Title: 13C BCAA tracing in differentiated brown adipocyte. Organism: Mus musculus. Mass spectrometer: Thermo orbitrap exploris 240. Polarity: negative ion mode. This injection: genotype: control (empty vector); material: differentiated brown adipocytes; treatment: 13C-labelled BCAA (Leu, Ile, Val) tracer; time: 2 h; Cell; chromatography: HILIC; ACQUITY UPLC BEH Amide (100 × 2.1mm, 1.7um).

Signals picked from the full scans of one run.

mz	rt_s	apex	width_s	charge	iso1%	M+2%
133.9920	59	2.3e5	14	-	-	-
105.9895	59	1.2e5	108	-	-	-
346.0129	59	1.1e5	9	-	-	-
121.9720	59	9.8e4	8	-	-	-
202.9773	59	7.7e4	13	-	-	-
351.0103	60	2.0e5	11	-	-	-
207.0873	60	1.7e5	5	-	-	-
268.0981	60	1.3e5	4	-	-	-
202.0512	60	9.0e4	9	-	-	-
202.1197	60	8.3e4	11	-	-	-
348.0099	60	8.1e4	10	-	-	-
562.9525	60	7.1e4	7	-	-	-
342.9932	60	6.9e4	15	-	-	-
188.9454	60	6.7e5	11	-	-	-
362.9902	60	2.6e5	15	-	-	-
188.9419	60	2.5e5	6	-	-	-
190.9364	60	1.6e5	20	-	-	-
340.9961	60	1.3e5	12	-	-	-
131.0602	60	1.2e5	11	-	-	-
327.0321	60	9.6e4	6	-	-	-
433.9914	60	6.9e4	11	-	-	-
334.9024	61	3.8e5	3	-	-	-
483.9710	61	2.1e5	4	-	-	-
336.8994	61	2.0e5	5	-	-	-
126.9360	61	1.9e5	6	-	-	-
292.0151	61	1.2e5	7	-	-	-
154.0371	61	1.1e5	26	-	-	-
357.0071	61	8.0e4	3	-	-	-
202.0675	62	3.2e5	11	-	-	-
355.0102	62	1.5e5	5	-	-	-
481.9737	62	1.4e5	4	-	-	-
325.0350	62	1.3e5	16	-	-	-
558.9577	62	1.2e5	8	-	-	-
195.0079	63	3.6e5	11	-	-	-
257.1759	63	1.3e5	5	-	-	-
128.9330	63	1.1e5	7	-	-	-
422.8576	63	1.0e5	12	-	-	-
149.9868	63	9.7e4	18	-	-	-
336.9892	63	7.8e4	10	-	-	-
83.0251	63	7.1e4	26	-	-	-
248.9073	64	9.1e5	20	-	-	-
129.0195	64	8.1e5	7	-	-	-
148.0404	64	5.3e5	29	-	-	-
85.0295	64	2.7e5	12	-	-	-
201.0708	64	1.7e5	31	-	-	-
201.0585	64	1.2e5	14	-	-	-
438.0263	64	8.7e4	7	-	-	-
247.9137	64	7.1e4	26	-	-	-
88.0040	65	4.4e5	40	-	-	-
289.9031	65	3.8e5	22	-	-	-
188.9423	65	3.7e5	4	-	-	-
190.9408	65	3.5e5	7	-	-	-
420.8603	65	3.5e5	12	-	-	-
182.9888	65	2.8e5	71	-	-	-
422.0778	65	2.1e5	7	-	-	-
215.0380	65	1.2e5	7	-	-	-
424.0748	65	1.1e5	20	-	-	-
612.8334	65	1.1e5	16	-	-	-
321.9894	65	1.1e5	5	-	-	-
393.8822	65	1.0e5	10	-	-	-
382.9940	65	9.7e4	15	-	-	-
618.8249	65	8.6e4	13	-	-	-
141.0170	66	1.1e6	7	-	-	-
353.0485	66	6.6e5	10	1	25	-
416.8661	66	4.0e5	14	-	-	-
106.0411	66	3.8e5	15	-	-	-
79.9573	66	3.2e5	10	-	-	-
384.9013	66	3.0e5	11	-	-	-
224.9097	66	2.8e5	9	-	-	-
222.9126	66	2.1e5	9	-	-	-
616.8277	66	2.1e5	10	-	-	-
485.8699	66	1.7e5	16	-	-	-
178.9230	66	1.5e5	7	-	-	-
95.0251	66	1.3e5	10	-	-	-
333.8852	66	1.2e5	10	-	-	-
460.8481	66	1.1e5	16	-	-	-
184.9384	66	1.1e5	10	-	-	-
419.8665	66	9.9e4	12	-	-	-
276.9297	66	9.9e4	33	-	-	-
338.9091	66	9.4e4	15	-	-	-
121.9997	66	8.9e4	26	-	-	-
188.9816	66	7.5e4	6	-	-	-
203.0742	67	7.8e5	16	-	-	-
190.9427	67	7.0e5	13	-	-	-
216.9848	67	5.1e5	5	-	-	-
112.0041	67	2.3e5	10	-	-	-
186.0774	67	1.6e5	24	-	-	-
184.0287	67	1.3e5	32	-	-	-
382.0101	67	1.2e5	10	-	-	-
119.9939	67	1.1e5	9	-	-	-
309.9530	67	1.1e5	11	-	-	-
344.9754	67	7.5e4	8	-	-	-
109.9421	67	7.4e4	15	-	-	-
592.8369	67	7.1e4	5	-	-	-
501.8437	67	7.0e4	6	-	-	-
286.9367	67	7.4e5	20	-	-	-
262.8842	67	1.9e5	14	-	-	-
288.9337	67	1.6e5	17	-	-	-
266.8784	67	1.1e5	10	-	-	-
190.9671	67	1.1e5	14	-	-	-
